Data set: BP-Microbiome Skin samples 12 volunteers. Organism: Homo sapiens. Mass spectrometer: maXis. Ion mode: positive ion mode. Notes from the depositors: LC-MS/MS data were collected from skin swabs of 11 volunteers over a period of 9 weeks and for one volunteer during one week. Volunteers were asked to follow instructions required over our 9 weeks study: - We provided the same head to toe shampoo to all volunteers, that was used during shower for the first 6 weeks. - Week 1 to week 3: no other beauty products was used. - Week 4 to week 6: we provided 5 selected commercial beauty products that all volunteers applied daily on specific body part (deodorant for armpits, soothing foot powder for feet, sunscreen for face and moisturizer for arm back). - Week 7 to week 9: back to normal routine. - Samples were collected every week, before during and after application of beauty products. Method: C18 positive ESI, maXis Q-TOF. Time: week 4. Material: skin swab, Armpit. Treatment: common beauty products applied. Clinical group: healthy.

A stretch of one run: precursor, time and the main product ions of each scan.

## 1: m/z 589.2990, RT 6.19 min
[
80.053 / 36
89.061 / 72
90.057 / 42
102.067 / 46
127.046 / 36
132.103 / 42
133.085 / 157
146.096 / 38
170.132 / 32
177.115 / 81
191.188 / 36
195.120 / 31
221.132 / 68
227.202 / 144
233.136 / 44
239.147 / 34
276.179 / 41
326.302 / 34
327.193 / 52
333.234 / 34
389.248 / 45
425.718 / 39
443.337 / 45
444.329 / 35
448.332 / 33
459.227 / 33
463.274 / 34
465.390 / 36
469.349 / 122
509.408 / 107
510.349 / 32
510.416 / 33
510.465 / 45
512.408 / 34
539.254 / 48
589.299 / 1000
]

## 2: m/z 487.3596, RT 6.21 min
[
89.059 / 86
111.082 / 73
138.106 / 103
175.044 / 68
182.975 / 77
191.067 / 78
193.034 / 49
195.100 / 58
203.136 / 84
221.135 / 60
223.159 / 73
227.201 / 99
255.158 / 61
292.934 / 57
294.237 / 48
299.045 / 84
300.195 / 42
327.193 / 36
333.178 / 49
334.297 / 79
337.116 / 47
373.288 / 62
389.326 / 45
391.345 / 45
407.168 / 58
408.341 / 49
419.185 / 53
427.214 / 43
441.330 / 57
442.195 / 56
443.182 / 56
453.329 / 94
460.203 / 70
484.039 / 81
485.562 / 57
487.360 / 1000
]

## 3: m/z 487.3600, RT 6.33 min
[
85.104 / 75
99.120 / 131
102.067 / 144
133.085 / 99
143.148 / 78
145.059 / 88
195.131 / 119
196.112 / 134
205.141 / 80
229.083 / 103
233.163 / 45
237.224 / 103
239.138 / 84
240.154 / 63
284.899 / 71
307.196 / 78
342.337 / 110
371.161 / 86
391.341 / 284
391.443 / 50
395.152 / 95
407.328 / 179
408.377 / 75
409.382 / 54
413.107 / 67
418.075 / 67
423.228 / 60
439.832 / 129
442.797 / 86
446.263 / 97
451.291 / 50
469.357 / 106
482.680 / 58
485.002 / 78
485.291 / 71
487.357 / 1000
]

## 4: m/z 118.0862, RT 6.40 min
[
100.074 / 126
118.087 / 1000
]

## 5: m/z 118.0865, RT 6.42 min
[
88.033 / 115
118.087 / 1000
]

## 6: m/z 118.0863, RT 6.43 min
[
117.088 / 103
118.062 / 117
118.086 / 1000
]

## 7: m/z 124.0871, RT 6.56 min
[
97.074 / 130
124.087 / 1000
]

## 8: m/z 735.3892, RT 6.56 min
[
89.061 / 98
89.079 / 98
107.083 / 112
199.127 / 115
209.118 / 120
234.147 / 85
239.089 / 120
245.232 / 85
255.229 / 210
265.165 / 125
265.829 / 109
283.260 / 98
288.913 / 82
309.209 / 122
311.295 / 84
312.289 / 82
321.005 / 82
359.284 / 106
432.980 / 87
434.085 / 106
439.244 / 87
515.760 / 100
535.871 / 88
545.578 / 90
620.401 / 98
627.292 / 100
635.469 / 106
636.459 / 103
637.405 / 115
655.502 / 101
656.542 / 92
658.513 / 100
677.328 / 82
681.888 / 81
733.557 / 156
735.390 / 1000
]

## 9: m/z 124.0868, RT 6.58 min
[
119.125 / 206
124.086 / 1000
]

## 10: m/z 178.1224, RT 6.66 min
[
104.961 / 156
119.047 / 344
122.068 / 49
142.818 / 475
178.125 / 1000
]

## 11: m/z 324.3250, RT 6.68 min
[
81.070 / 385
115.071 / 193
179.142 / 283
181.210 / 102
186.091 / 283
197.104 / 267
217.197 / 187
240.135 / 177
247.235 / 305
266.789 / 246
283.265 / 310
307.241 / 235
307.265 / 278
309.220 / 273
324.326 / 1000
]

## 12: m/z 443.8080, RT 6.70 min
[
89.061 / 566
100.943 / 517
111.080 / 708
133.085 / 967
140.096 / 608
144.075 / 458
151.092 / 542
155.951 / 816
166.093 / 508
170.194 / 575
188.100 / 592
210.108 / 533
211.141 / 483
232.129 / 625
243.145 / 467
247.085 / 467
252.163 / 517
257.262 / 508
272.191 / 608
279.227 / 450
298.159 / 550
316.233 / 600
320.293 / 450
339.210 / 500
340.208 / 717
340.687 / 542
340.712 / 458
348.722 / 533
351.701 / 483
369.904 / 533
388.730 / 608
399.360 / 475
425.251 / 633
425.329 / 483
433.311 / 617
435.295 / 1000
]
